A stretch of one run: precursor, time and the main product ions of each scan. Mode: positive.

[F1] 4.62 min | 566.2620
#MZ	Relative
159.0895	10000
335.1402	3687
187.1047	1687
144.0786	1641
86.0916	1602
120.0777	1338
130.0604	1120
352.1278	1027
110.0674	972
136.0723	956
336.1456	871
201.1245	832
70.0600	770
146.0581	715
160.0916	669
352.1682	653
295.1538	645
188.1169	591
127.0839	576
294.1746	568
170.0555	544
129.1008	536
72.0740	498
132.0801	498
171.1146	490
187.1371	490
279.1267	474

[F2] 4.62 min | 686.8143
#MZ	Relative
136.0725	10000
86.0918	2522
159.0735	2435
329.1474	2003
230.0756	1891
102.0516	1460
201.0868	1321
221.0920	1252
120.0755	1235
110.0684	1149
141.0640	1105
137.0749	1062
297.1235	1053
187.0713	984
453.2246	976
350.1321	941
101.0681	889
407.1530	864
258.1102	855
129.0981	803
104.0476	760
272.1219	760
292.1320	734
243.1325	656
314.1732	639
385.2144	639
583.2744	605
84.0753	579
269.1243	570
342.1597	570
70.0586	527
436.1992	527
219.1095	510
269.1575	510
330.1537	492
430.2063	492

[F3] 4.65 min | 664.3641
#MZ	Relative
245.0764	10000
217.0807	8003
244.0927	1610
557.3833	1593
310.1871	1383
246.0815	1203
86.0903	1199
181.0588	1100
102.0511	997
129.0998	916
72.0768	865
315.1309	779
218.0856	753
201.1191	715
199.0693	706
398.2604	702
558.3856	634
84.0398	557
500.3540	514
187.0691	509
641.3395	492
136.0726	484
412.3033	458
115.0459	445
200.0582	437
231.1670	428
281.1120	424
423.2763	424
185.0886	420
214.1222	420
227.1768	415
344.1492	411
157.1322	403
298.1425	403
316.1401	403
383.1945	381

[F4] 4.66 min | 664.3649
#MZ	Relative
245.0757	10000
217.0814	7744
557.3779	2032
244.0918	1682
310.1889	1466
181.0594	1327
72.0740	1324
246.0776	1162
102.0504	1135
315.1289	1066
344.1468	988
86.0912	775
218.0837	757
558.3802	696
112.0833	691
187.0708	646
199.0684	625
641.3411	583
258.1078	565
398.2469	532
428.2117	519
197.1020	486
157.0959	468
298.1385	468
500.3562	468
120.0770	462
211.1050	462
231.1712	450
400.2214	435
201.1224	432
381.2216	432
214.1182	414
70.0622	408
136.0742	387
270.1078	381
185.1243	378

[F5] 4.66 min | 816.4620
#MZ	Relative
272.1755	10000
315.1654	4048
297.1548	3389
300.1734	2896
428.2517	2734
159.0884	2668
483.2382	2612
501.2447	2507
614.3290	2064
400.2563	1917
86.0914	1863
287.1725	1863
586.3343	1791
273.1790	1639
410.2403	1564
255.1475	1272
816.4637	1272
596.3217	1223
316.1698	1144
456.2256	1105
388.1609	1064
312.1729	1041
414.2140	981
382.2452	928
615.3304	863
187.0831	856
269.1596	844
200.1412	833
473.2494	818
370.1553	776
484.2290	773
368.2347	750
597.3211	742
130.0635	701
173.1259	696
340.2401	655

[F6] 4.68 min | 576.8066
#MZ	Relative
120.0768	10000
219.1493	2925
86.0910	2374
159.0885	2262
129.0984	2238
110.0692	1761
564.3151	1737
121.0796	1639
230.0758	1382
565.3095	1333
417.2422	1196
136.0729	945
271.1758	912
220.1486	897
343.1622	897
72.0752	856
247.1406	840
245.1268	800
451.2320	800
147.1106	792
249.1226	767
233.1639	759
265.1614	687
288.2035	687
229.1147	679
244.1599	670
184.0721	646
261.1555	646
362.2092	622
201.1241	606
215.1361	598
283.1368	582
344.1672	549
213.0837	525
141.1002	517
202.0685	517

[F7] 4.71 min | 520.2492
#MZ	Relative
237.1223	10000
136.0727	6177
110.0675	4167
120.0774	3892
235.1170	3596
257.1373	2449
382.1862	2261
207.1221	2090
192.0993	2019
285.1352	1919
166.0589	1356
238.1242	1310
129.0969	1251
101.0661	1093
174.0883	1039
159.0899	926
265.1176	868
382.1567	739
364.1734	714
137.0764	705
193.0932	609
74.0547	538
86.0909	534
217.1336	513
162.1000	467
236.1200	459
400.1596	450
283.1400	442
176.1048	434
70.0591	421
135.0638	421
239.1319	400
84.0755	388
138.0638	375
217.0955	375
258.1439	367

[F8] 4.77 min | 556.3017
#MZ	Relative
120.0771	10000
165.0995	5249
276.1338	2705
86.0923	1588
121.0793	1201
166.0825	1176
242.0795	962
214.1541	836
259.1060	806
277.1432	759
197.1322	742
230.0745	709
184.0704	648
202.0850	644
166.1071	568
248.1365	550
279.1736	546
84.0739	474
214.0844	470
389.2185	452
186.0901	438
70.0601	423
112.0819	409
215.1390	401
249.1238	383
229.1554	369
342.2140	362
196.1431	351
141.0648	340
517.3026	297
258.1022	289
260.1088	289
433.2188	286
136.0674	278
160.0750	278
327.1472	271

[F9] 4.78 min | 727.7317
#MZ	Relative
187.1425	10000
120.0771	3213
86.0917	3127
377.1471	3010
230.0758	2415
215.1372	2325
349.1491	2139
136.0721	1802
129.0983	1306
188.1471	1302
143.1162	989
293.1115	853
330.1664	768
389.2189	734
142.1185	704
484.3268	693
173.0535	660
262.1206	632
364.1533	592
249.1561	581
462.2374	581
436.7703	578
378.1471	575
490.2234	561
233.1289	554
74.0553	551
347.2093	537
390.2232	513
265.1176	493
502.3004	483
197.1261	479
70.0589	476
233.1598	476
171.1123	449
658.4018	439
292.1630	432

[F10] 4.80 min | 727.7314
#MZ	Relative
187.1423	10000
86.0913	4019
120.0776	3484
230.0759	2266
136.0730	2227
215.1378	1710
377.1475	1470
349.1506	1273
188.1442	1226
173.0538	859
101.0661	847
316.1521	791
389.2159	746
265.1181	688
129.0984	682
262.1190	671
229.1521	641
143.1163	576
233.1283	552
261.1228	542
293.1144	535
421.1731	502
142.1187	500
249.1582	484
229.1186	474
277.1560	442
292.1650	426
212.1009	415
371.2400	415
258.1078	403
233.1652	401
523.3287	401
436.7742	376
203.0661	359
242.1502	352
177.0990	349

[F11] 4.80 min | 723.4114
#MZ	Relative
187.1430	10000
86.0919	4700
120.0769	3835
377.1461	2109
349.1516	2061
215.1388	1929
230.0761	1804
129.0990	1669
212.1015	1592
229.1548	1270
136.0712	1214
316.1484	1127
101.0654	1110
262.1186	1030
203.0652	884
188.1478	860
70.0603	853
293.1144	773
143.1145	767
490.2332	711
249.1596	707
389.2192	704
189.1211	684
604.3864	673
523.3238	659
330.1676	652
141.0975	641
184.1087	638
242.1478	621
426.2746	590
261.1232	569
425.7764	558
462.2348	555
277.1518	541
612.4202	534
84.0762	531

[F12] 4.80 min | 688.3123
#MZ	Relative
159.0891	10000
240.0972	4182
301.1557	3823
104.0483	2321
371.1404	1941
290.1286	1843
318.1283	1843
318.1794	1804
302.1553	1477
557.2180	1151
343.1441	1144
160.0943	1059
129.0631	1052
212.1041	1026
144.0784	994
295.1404	902
120.0787	869
197.0936	863
132.0757	758
273.1586	719
86.0913	699
529.2388	627
110.0669	608
319.1269	595
129.0964	555
167.0827	536
558.2184	503
102.0519	477
225.1245	477
241.0989	471
159.0536	438
195.0726	438
530.2299	432
187.0856	425
84.0757	418
132.0607	412

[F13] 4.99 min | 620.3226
#MZ	Relative
207.1106	10000
120.0783	6616
86.0918	5083
136.0730	4973
110.0667	3906
235.1081	3440
540.0034	3384
558.0169	2898
72.0757	2393
564.3094	2393
266.1204	2112
219.1496	2094
230.0742	2037
329.1455	1589
594.3317	1533
121.0798	1495
208.1167	1477
236.1069	1383
248.1540	1345
455.9901	1309
341.1625	1290
415.9659	1252
113.0530	1215
102.0528	1140
477.9800	1140
379.1689	1121
157.1335	1084
277.1249	1084

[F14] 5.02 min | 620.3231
#MZ	Relative
540.0073	10000
129.0987	6289
207.1122	5845
475.9977	5728
477.9870	5244
120.0795	5039
235.1085	3992
110.0688	3750
86.0885	3708
413.9815	3547
479.0017	3064
248.1555	2622
393.9772	2581
415.9746	2339

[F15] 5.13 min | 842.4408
#MZ	Relative
276.1340	10000
120.0771	8706
165.0997	4583
389.2195	2551
86.0914	1694
259.1067	1694
277.1384	1404
613.2937	1080
248.1411	1017
129.1001	907
498.2690	815
370.1742	806
279.1696	792
233.1656	717
259.1406	696
242.0807	659
166.1047	647
470.2975	645
614.2952	623
372.1905	609
595.2814	602
726.3697	600
635.3766	579
166.0850	574
84.0753	569
240.1334	553
186.0890	546
121.0802	518
342.1958	478
292.1270	473
214.1535	452
839.4622	415
698.3877	391
197.1276	389
429.2137	384
481.2325	384

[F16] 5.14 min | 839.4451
#MZ	Relative
276.1339	10000
120.0764	6714
165.0991	3254
389.2183	3235
248.1376	1266
498.2668	1180
259.1106	1052
279.1681	1028
370.1696	956
277.1398	933
757.3409	885
261.1579	804
613.2976	795
635.3755	776
372.1932	681
129.0994	666
242.1498	666
86.0903	633
242.0776	599
166.0860	595
205.0955	571
371.1716	571
698.3821	561
242.1108	557
214.1538	552
726.3819	552
390.2253	538
387.2046	518
121.0803	509
429.2037	480
680.3409	471
474.2372	466
646.8083	461
240.1332	457
233.1628	452
655.3776	443

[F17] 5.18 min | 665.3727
#MZ	Relative
173.1253	10000
86.0917	6182
136.0729	3862
201.1201	2776
169.0953	2617
428.2878	2340
147.1113	1665
282.1805	1653
174.1301	1627
120.0765	1571
260.2005	1155
129.0990	1129
429.2892	1129
332.1591	921
110.0669	858
591.3464	826
331.2344	795
130.0823	770
141.1001	764
472.2504	757
455.2181	669
87.0504	637
262.1256	618
255.1059	599
70.0568	587
261.1209	568
84.0739	524
128.1059	511
592.3544	492
72.0752	467
376.1849	454
288.1493	423
91.0460	391
215.1375	391
229.1129	391
369.1973	391

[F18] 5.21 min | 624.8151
#MZ	Relative
622.0316	10000
247.1075	2095
623.0234	1439
110.0679	1425
86.0905	1409
477.9961	1078
539.9957	1032
558.0129	934
185.1605	776
120.0803	671
475.9882	663
393.9682	618
72.0744	520
529.2117	482

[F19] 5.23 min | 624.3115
#MZ	Relative
622.0315	10000
540.0074	2119
477.9934	1522
110.0659	1186
120.0751	883
84.0392	858
558.0210	782
247.1136	698
136.0717	690
393.9692	673
323.1547	656
187.1451	630
143.1166	622
541.0106	605
297.0506	530
121.0575	522
185.1584	505
475.9893	479

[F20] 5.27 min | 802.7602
#MZ	Relative
245.0768	10000
217.0809	9351
136.0728	3789
244.0908	2296
417.7162	2103
344.1486	1752
72.0758	1558
181.0582	1447
256.1426	1410
218.0838	1339
284.1360	1339
551.2908	1334
102.0503	1257
687.3567	1217
86.0922	1125
199.0708	1095
129.1001	1089
737.3734	1069
385.1875	876
246.0814	861
418.7196	825
418.2190	804
119.0444	794
499.2421	739
154.0462	733
159.0853	723
345.1564	687
492.7480	646
534.2708	631
251.1147	616
298.1452	611
110.0664	601
344.1881	596
605.8229	596
322.1890	591
166.0822	586

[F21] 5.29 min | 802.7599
#MZ	Relative
245.0766	10000
217.0807	9365
136.0723	3064
72.0758	2195
417.7171	1954
181.0593	1676
551.2941	1389
737.3728	1143
86.0910	1096
344.1467	1042
120.0791	1030
284.1393	1018
102.0501	977
246.0782	880
418.2179	859
244.0945	849
199.0713	843
218.0832	815
70.0600	718
483.7961	712
256.1456	709
310.1846	677
110.0672	646
492.7416	630
385.1952	593
754.4186	590
130.0618	578
499.2422	578
305.1599	568
549.2856	553
125.0678	550
738.3802	550
159.0907	515
201.0815	503
172.0612	487
535.2898	484

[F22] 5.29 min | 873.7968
#MZ	Relative
186.1219	10000
214.1162	2903
329.1484	2223
245.0772	2006
834.4305	1957
458.1897	1584
417.7164	842
344.1467	814
141.0966	800
169.0958	786
72.0745	743
136.0734	701
86.0920	694
244.0774	673
110.0695	659
217.0824	659
295.0942	659
159.0897	638
270.1042	631
215.0996	610
557.2548	596
418.2126	589
459.1949	589
215.1390	568
127.0835	561
551.2890	561
305.1624	554
817.4037	547
599.3015	533
70.0601	526
450.2499	512
284.1369	470
312.1191	470
761.9203	463
311.1549	456
431.2035	456

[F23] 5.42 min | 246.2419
#MZ	Relative
246.2416	10000
228.2309	2507
106.0842	991
88.0716	853
102.0938	551

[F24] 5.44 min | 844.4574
#MZ	Relative
145.0939	10000
136.0725	7476
834.4312	7461
173.0894	7266
159.0904	7085
86.0915	4832
286.1758	4578
186.1212	4133
835.4298	4070
417.7192	3516
129.0982	3113
72.0755	2864
141.0993	2461
214.1192	2285
272.1763	2266
418.2180	2194
737.3813	2012
372.2026	2006
300.1748	1967
472.2587	1895
551.2885	1855
102.0505	1791
244.0958	1783
70.0596	1758
284.1354	1758
245.0779	1641
315.1334	1615
256.1468	1576
267.1799	1471
756.4401	1420
84.0766	1348
241.1527	1334
355.1755	1322
125.0650	1295
310.1885	1283
687.3536	1256

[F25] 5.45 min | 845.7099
#MZ	Relative
173.0907	10000
834.4290	8252
145.0936	7388
136.0717	7339
159.0895	6455
286.1768	4700
417.7195	4304
835.4288	4155
129.0990	3850
86.0910	3782
186.1214	2795
551.2929	2700
418.2177	2676
737.3766	2310
284.1375	2206
72.0754	1982
256.1437	1978
472.2550	1851
836.4371	1776
613.3303	1759
102.0514	1714
372.2058	1674
244.0928	1570
214.1188	1559
300.1725	1512
101.0663	1416
84.0765	1346
529.2780	1323
355.1800	1272
499.2519	1266
742.3709	1255
738.3735	1243
174.0895	1238
272.1740	1226
70.0593	1163
287.1815	1163

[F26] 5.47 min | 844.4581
#MZ	Relative
173.0892	10000
145.0941	9243
159.0889	8218
136.0713	7764
129.0983	7266
86.0914	6724
834.4217	5303
72.0749	3335
186.1223	3196
286.1770	3196
84.0755	3076
835.4307	2957
551.2963	2778
417.7166	2378
737.3743	2177
214.1183	1991
141.0985	1984
756.4412	1783
300.1720	1649
70.0607	1598
244.0931	1582
160.0904	1508
101.0663	1500
120.0765	1500
687.3559	1500
112.0835	1493
372.2081	1493
110.0682	1486
284.1345	1456
315.1307	1434
102.0508	1375
418.2244	1293
472.2582	1285
74.0549	1271
613.3264	1263
272.1790	1196

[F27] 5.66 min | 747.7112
#MZ	Relative
104.0482	10000
120.0766	7720
246.0900	6602
110.0682	4009
201.0686	3550
207.1127	2966
435.1722	2949
716.8918	2908
229.0655	2788
333.1224	2788
717.4019	2610
315.1134	2534
329.1456	2524
235.1070	2330
660.3605	2220
230.0766	2059
70.0586	2025
517.3134	2008
316.1002	1754
334.1220	1593
86.0919	1567
202.0838	1543
349.1507	1500
129.0998	1423
72.0753	1406
247.0924	1348
522.2986	1331
87.0495	1313
416.1927	1237
331.1392	1229
703.3746	1229
298.0886	1204
225.1689	1178
115.0837	1144
174.0856	1127
184.0692	1076

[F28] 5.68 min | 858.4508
#MZ	Relative
136.0725	10000
166.0835	4255
253.1183	2910
72.0749	2764
120.0765	2639
86.0905	2478
284.1395	2468
70.0593	2036
256.1407	1987
315.1295	1904
244.0953	1722
420.2637	1693
159.0899	1506
672.8211	1477
754.4175	1404
434.2558	1379
125.0676	1300
839.5085	1266
377.7127	1261
102.0497	1237
483.7906	1232
115.0479	1138
110.0650	1085
673.3234	1080
385.1807	1055
321.1732	1001
484.2957	981
137.0757	942
130.0631	888
310.1838	869
428.2158	849
363.7165	820
257.1443	765
254.1200	760
673.8262	756
187.0684	746

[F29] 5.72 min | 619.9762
#MZ	Relative
539.9993	10000
477.9895	7739
120.0782	6211
110.0662	6055
84.0762	3630
203.1069	3105
187.1401	3052
373.9687	3052
558.0215	3000

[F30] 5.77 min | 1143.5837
#MZ	Relative
401.2045	10000
284.1241	2856
213.0868	2844
502.2570	2172
402.2056	1638
86.0917	1099
136.0766	629
159.0888	603
1065.6458	597
300.1909	578
533.3187	559
589.2707	546
383.1902	527
503.2636	514
189.1258	464
256.1364	464
199.1075	444
385.1739	425
285.1252	406
304.1454	394
483.7918	394
554.2646	394
315.1324	387
469.7886	387
328.1919	374
372.2125	374
214.0864	362

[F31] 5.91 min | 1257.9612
#MZ	Relative
401.2026	10000
284.1229	2288
402.2067	2052
213.0842	1913
502.2521	1857
704.9021	1176
245.0723	897
304.1472	793
383.1955	786
702.3586	591
553.2629	556
655.8588	542
1108.5134	522
589.2803	501
185.0894	494
655.3622	494
384.1983	452
314.1262	438
302.1393	396

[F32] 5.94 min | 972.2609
#MZ	Relative
136.0730	10000
159.0883	8755
173.0899	8433
166.0827	5854
86.0912	5742
286.1751	5166
145.0956	4971
672.8202	4304
120.0768	4202
129.1001	3958
253.1169	3440
372.2059	3362
186.1217	3325
72.0755	3276
472.2619	3184
302.1364	3125
256.1446	2563
284.1413	2515
673.3317	2485
110.0677	2378
102.0503	2198
300.1701	1969
70.0588	1940
756.4422	1940
529.2717	1796
137.0759	1781
237.1356	1775
471.2724	1775
607.3184	1746
84.0746	1594
966.5786	1573
742.3811	1509
832.3987	1472
657.3727	1444
799.4107	1429
245.0794	1379

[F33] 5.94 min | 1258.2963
#MZ	Relative
401.2044	10000
284.1244	2235
502.2491	2170
402.2057	1481
213.0850	1317
383.1909	768
245.0740	634
589.2886	632
655.3604	607
704.8958	580
605.8275	506
553.2636	498
70.0596	452
705.3910	452
549.2776	433
285.1314	395
403.2048	378
590.2831	373
874.4057	367
606.3250	362
655.8608	357
86.0918	354
136.0721	351
503.2555	340
185.0921	324
314.1326	324
571.2726	321
256.1438	275
705.8993	264
786.4238	264
385.1729	248
304.1565	223
1211.6300	218
472.1952	210
344.1494	204
656.3611	204

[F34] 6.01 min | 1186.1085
#MZ	Relative
401.2040	10000
213.0857	3210
284.1236	2817
402.2065	2812
502.2493	2267
383.1944	1177
159.0892	1124
173.0905	956
314.1346	718
185.0893	701
237.1376	665
350.2172	665
286.1761	656
372.2050	645
86.0916	631
589.2923	611
472.2526	609
187.0689	510
189.1216	483
136.0717	475
129.1001	470
365.1488	463
472.2037	445
756.4430	445
385.1770	412
304.1530	410
451.2670	407
503.2488	392
403.2127	374
355.1767	371
553.2571	369
300.1747	367
70.0598	342
186.1230	320
302.1336	318
529.2770	313

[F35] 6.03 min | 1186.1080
#MZ	Relative
401.2040	10000
213.0862	2881
284.1240	2839
402.2069	1967
502.2521	1931
286.1759	1146
159.0884	1060
383.1932	968
185.0905	876
173.0896	743
86.0920	658
189.1213	624
589.2809	614
187.0712	566
756.4415	547
403.2106	540
472.2587	499
444.2602	430
304.1509	404
385.1752	402
529.2773	397
553.2654	392
314.1392	374
285.1316	355
657.3716	335
1140.1285	330
372.2047	326
256.1295	323
607.3146	302
70.0598	300
286.1413	293
129.0993	280
571.2789	280
503.2616	272
302.1299	263
350.2197	249

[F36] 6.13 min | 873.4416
#MZ	Relative
260.1049	10000
345.1973	4631
203.0829	4626
175.0879	4551
127.0823	3130
143.1150	2849
86.0913	2839
716.8964	2024
373.1915	2003
104.0478	1698
261.1080	1428
246.0905	1399
831.9382	1292
120.0766	1278
774.4078	1187
302.1539	1143
202.0811	1134
831.4349	1134
717.3948	1063
717.9054	949
517.3079	840
346.1945	799
333.1247	735
703.3714	712
374.1907	710
274.1559	648
171.1109	641
349.1467	589
416.1903	580
522.3005	577
329.1406	575
315.1103	527
832.4349	457
774.9051	450
391.1471	431
504.2374	431

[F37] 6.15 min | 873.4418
#MZ	Relative
260.1068	10000
345.1950	6514
203.0841	5728
143.1146	5503
175.0878	5098
127.0830	4570
86.0920	3894
716.9048	3765
373.1891	3154
246.0900	2610
717.4024	2164
333.1250	2137
302.1573	2128
104.0491	1924
517.3105	1859
831.9348	1794
261.1040	1647
120.0752	1600
774.4083	1489
171.1104	1378
349.1499	1184
522.3021	1157
446.2751	1138
202.0795	1082
207.1101	1064
476.2265	1027
831.4115	1008
774.9155	971
660.3535	953
374.1960	897
315.1053	879
346.1974	805
274.1619	795
197.0790	740
522.8077	740
84.0736	721

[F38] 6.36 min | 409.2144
#MZ	Relative
172.0374	10000
190.0474	3777
353.1490	3037
335.1368	2083
164.1047	1112
173.0372	768
223.0945	687
407.1668	545
281.0913	455
191.0586	433

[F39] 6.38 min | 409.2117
#MZ	Relative
172.0375	10000
190.0493	4409
335.1420	2729
353.1474	2064
164.1049	1058
173.0398	993
144.0434	522
336.1397	438
191.0497	392
409.2177	379

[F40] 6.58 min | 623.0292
#MZ	Relative
540.0049	10000
623.0334	7778
455.9877	5242
475.9925	4892
477.9878	4498
123.0404	3320
393.9716	3189
331.9538	2753
558.0101	2534
277.1493	2490

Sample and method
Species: Homo sapiens
Mass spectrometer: maXis
Study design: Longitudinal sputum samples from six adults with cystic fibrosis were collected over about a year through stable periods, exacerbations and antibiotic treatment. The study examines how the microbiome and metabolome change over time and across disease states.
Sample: clinical group: cystic fibrosis; method: Bruker maXis Impact II, C18 reversed-phase LC-MS/MS; extract: ethyl acetate and methanol; material: sputum
Dataset: Longitudinal CF Sputum Samples
Repository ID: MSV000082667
